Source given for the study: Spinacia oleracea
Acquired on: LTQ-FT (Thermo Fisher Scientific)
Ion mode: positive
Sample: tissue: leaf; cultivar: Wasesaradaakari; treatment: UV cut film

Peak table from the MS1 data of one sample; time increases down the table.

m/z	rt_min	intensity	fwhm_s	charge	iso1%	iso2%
1043.055	19.38	4.1e5	7	3	185	-
678.367	19.38	3.2e4	7	-	-	-
1127.312	19.50	3.6e5	8	1	53	19
563.235	19.50	4.5e4	8	1	26	-
1001.374	19.69	7.8e4	8	3	199	-
995.268	19.72	4.6e4	7	1	46	-
469.192	19.75	1.1e5	9	-	-	-
1019.380	19.75	6.6e4	7	3	159	-
732.573	19.75	3.3e4	13	-	-	-
235.181	19.78	1.4e5	32	-	-	-
759.199	19.78	3.8e4	7	-	-	-
707.169	19.82	5.0e4	6	-	-	-
357.119	19.82	5.0e4	9	-	-	-
785.410	19.82	4.9e4	8	3	106	-
785.523	19.82	4.6e4	13	3	85	-
883.712	19.82	3.6e4	15	-	-	-
706.869	19.82	3.5e4	9	2	98	-
963.695	19.82	3.3e4	8	-	-	-
377.042	19.82	3.0e4	349	-	-	-
982.367	19.85	4.3e5	8	3	137	-
235.181	19.85	1.3e5	9	-	-	-
642.974	19.85	7.4e4	9	-	-	-
642.792	19.85	6.2e4	9	-	-	-
1245.438	19.85	5.6e4	6	-	-	-
643.065	19.85	5.3e4	9	-	-	-
1473.554	19.85	5.1e4	8	-	-	-
589.394	19.85	4.4e4	15	-	-	-
883.461	19.85	3.6e4	8	2	84	-
1474.053	19.85	3.6e4	6	-	-	-
643.156	19.85	3.3e4	17	-	-	-
789.208	19.88	4.7e6	9	1	30	7
394.604	19.88	2.0e5	9	-	-	-
263.076	19.88	8.3e4	8	-	-	-
707.271	19.88	6.7e4	13	-	-	-
642.883	19.88	6.5e4	13	-	-	-
657.168	19.88	5.1e4	6	-	-	-
394.612	19.88	5.0e4	8	-	-	-
1245.771	19.88	4.8e4	8	-	-	-
395.105	19.88	4.6e4	8	-	-	-
691.050	19.88	3.5e4	15	-	-	-
614.269	19.88	3.4e4	17	-	-	-
585.289	19.88	3.1e4	8	-	-	-
789.768	19.88	3.0e4	19	-	-	-
552.841	19.88	3.0e4	13	-	-	-
263.074	19.88	3.0e4	8	-	-	-
707.171	19.91	7.5e4	9	-	-	-
706.971	19.91	4.9e4	17	2	51	-
1000.375	19.94	3.7e5	8	3	157	-
707.071	19.94	7.4e4	15	-	-	-
613.272	19.94	4.3e4	8	-	-	-
785.413	19.94	3.8e4	8	-	-	-
785.634	19.97	3.4e4	12	-	-	-
883.586	19.97	3.4e4	19	-	-	-
461.166	20.01	7.6e4	8	-	-	-
1127.313	20.01	3.7e4	8	-	-	-
995.269	20.04	2.1e5	8	1	51	-
494.218	20.11	3.4e4	12	-	-	-
706.364	20.14	7.6e4	17	-	-	-
387.202	20.14	7.1e4	8	1	17	-
1141.328	20.17	2.3e5	10	1	54	21
713.231	20.17	9.6e4	8	-	-	-
706.455	20.17	9.4e4	17	-	-	-
374.145	20.17	4.5e4	10	1	11	-
706.272	20.17	4.1e4	10	1	16	-
776.799	20.17	3.9e4	15	1	33	34
647.501	20.17	3.4e4	15	-	-	-
739.011	20.17	3.4e4	8	-	-	-
357.119	20.17	3.1e4	8	-	-	-
647.835	20.21	1.3e5	15	-	-	-
647.668	20.21	9.5e4	17	3	73	-
647.584	20.21	6.8e4	17	3	127	-
706.820	20.21	6.6e4	15	-	-	-
863.333	20.21	6.1e4	15	-	-	-
648.085	20.21	4.9e4	13	-	-	-
863.667	20.21	4.4e4	11	-	-	-
971.000	20.21	3.3e4	13	2	77	-
707.002	20.21	3.0e4	13	1	37	-
235.181	20.24	1.4e5	17	-	-	-
706.547	20.24	1.2e5	17	-	-	-
777.100	20.24	1.2e5	15	-	-	-
777.000	20.24	9.8e4	21	-	-	-
777.301	20.24	9.6e4	15	-	-	-
706.728	20.24	7.2e4	17	-	-	-
863.223	20.24	5.4e4	11	3	89	-
598.079	20.24	4.0e4	19	-	-	-
706.911	20.24	3.8e4	17	-	-	-
777.501	20.24	3.4e4	13	1	17	-
647.751	20.27	1.4e5	15	-	-	-
777.201	20.27	1.1e5	13	-	-	-
706.638	20.27	1.0e5	21	-	-	-
776.900	20.27	7.5e4	17	2	87	-
1005.716	20.27	4.3e4	7	3	186	-
971.125	20.27	3.1e4	11	-	-	-
863.111	20.30	4.8e4	11	3	85	-
641.220	20.30	3.0e4	7	-	-	-
580.261	20.33	4.6e4	9	1	25	-
563.234	20.36	3.5e5	9	1	25	4
1009.285	20.39	4.7e4	10	-	-	-
1127.313	20.42	3.2e4	10	1	51	18
906.385	20.46	3.1e4	8	-	-	-
235.181	20.52	1.3e5	17	-	-	-
503.249	20.52	6.5e4	8	1	20	-
1171.337	20.55	5.8e4	8	-	-	-
773.215	20.65	2.6e5	8	1	35	-
696.309	20.65	5.2e4	8	1	30	-
593.246	20.75	1.4e5	10	1	26	-
589.193	20.75	6.2e4	10	1	33	-
691.085	20.75	3.0e4	14	-	-	-
614.300	20.75	2.9e4	14	-	-	-
803.223	20.78	6.8e6	8	1	28	6
401.612	20.78	2.4e5	8	2	29	-
267.748	20.78	1.6e5	8	-	-	-
431.192	20.78	1.3e5	10	1	22	-
401.620	20.78	8.1e4	8	-	-	-
671.184	20.78	8.0e4	8	1	36	-
610.273	20.78	7.1e4	10	1	29	-
657.167	20.88	5.7e5	8	1	26	6
607.204	20.91	9.6e4	8	1	30	5
1009.284	21.05	4.0e5	8	1	45	16
569.322	21.05	8.6e4	8	2	70	-
1047.405	21.05	4.6e4	13	1	47	-
981.939	21.05	4.2e4	8	1	20	-
1047.336	21.08	5.5e4	10	1	22	-
1122.076	21.08	4.5e4	8	-	-	-
924.236	21.08	4.0e4	8	-	-	-
1047.203	21.08	3.9e4	8	3	154	-
1122.148	21.08	3.9e4	8	1	25	-
1122.004	21.08	3.8e4	8	-	-	-
235.181	21.11	1.4e5	35	1	14	-
982.066	21.11	5.6e4	10	-	-	-
1047.670	21.11	4.3e4	10	-	-	-
1122.218	21.11	4.3e4	10	1	17	-
665.310	21.11	4.2e4	8	-	-	-
982.191	21.11	3.5e4	12	-	-	-
924.120	21.11	3.4e4	10	-	-	-
1047.270	21.11	3.3e4	8	3	160	-
425.093	21.11	3.2e4	10	-	-	-
607.203	21.14	1.4e5	10	1	29	4
445.135	21.14	3.4e4	8	-	-	-
642.241	21.14	3.2e4	10	1	33	-
751.246	21.17	1.3e5	8	1	43	-
651.251	21.21	5.1e4	10	1	33	-
633.240	21.21	4.9e4	10	1	31	-
467.159	21.27	4.3e4	10	1	21	-
681.261	21.40	1.5e5	10	1	31	6
519.208	21.40	5.7e4	10	-	-	-
698.288	21.40	3.7e4	10	1	31	-
935.246	21.50	4.8e5	8	1	42	13
666.262	21.63	4.4e4	8	1	31	-
425.093	21.63	4.3e4	10	1	11	-
631.225	21.63	4.3e4	8	1	22	-
965.258	21.66	5.5e5	8	1	44	14
668.278	21.70	3.7e4	10	-	-	-
765.225	21.70	3.6e4	8	1	30	-
633.240	21.73	2.2e5	8	1	27	5
935.245	21.77	9.3e5	10	1	41	11
451.218	21.77	1.4e5	8	1	18	-
289.165	21.77	5.9e4	8	-	-	-
468.245	21.77	5.8e4	8	-	-	-
467.622	21.77	4.8e4	6	-	-	-
649.235	21.81	7.7e4	10	1	31	-
627.157	21.84	4.6e4	8	-	-	-
1201.386	21.84	3.4e4	8	1	51	-
840.258	21.94	4.2e4	10	1	31	-
833.217	22.00	3.0e4	12	-	-	-
965.256	22.04	3.6e6	10	1	40	12
969.430	22.04	1.8e5	8	1	26	-
482.627	22.04	1.8e5	10	2	29	-
969.181	22.04	1.8e5	8	2	103	-
969.931	22.04	1.0e5	8	-	-	-
968.930	22.04	7.4e4	8	-	-	-
321.762	22.04	5.3e4	8	-	-	-
482.639	22.04	3.5e4	8	-	-	-
837.248	22.07	1.6e5	8	1	46	13
671.183	22.10	1.3e6	8	1	30	6
958.426	22.10	4.7e4	8	2	98	-
335.591	22.10	4.0e4	8	-	-	-
958.678	22.10	3.9e4	8	-	-	-
649.235	22.14	1.5e6	10	1	28	4
593.246	22.14	7.3e4	8	-	-	-
324.617	22.14	4.0e4	6	-	-	-
295.093	22.14	3.9e4	12	-	-	-
216.416	22.14	3.2e4	8	-	-	-
666.262	22.17	2.8e5	10	1	28	5
473.202	22.17	8.3e4	10	1	24	-
1297.465	22.17	7.9e4	10	-	-	-
649.217	22.17	5.4e4	10	1	27	-
937.170	22.17	4.3e4	6	-	-	-
943.321	22.17	3.5e4	8	-	-	-
1314.494	22.17	3.0e4	8	-	-	-
1257.512	22.17	3.0e4	10	1	66	21
1118.727	22.24	6.0e4	144	1	63	-
949.262	22.34	3.0e5	8	1	48	14
519.208	22.40	3.4e4	10	-	-	-
481.317	22.43	5.1e5	8	1	27	3
979.273	22.43	2.9e5	8	1	45	13
445.295	22.43	2.1e5	8	1	27	-
463.306	22.43	1.4e5	8	1	31	-
681.261	22.43	7.7e4	10	1	25	-
961.628	22.43	6.0e4	8	-	-	-
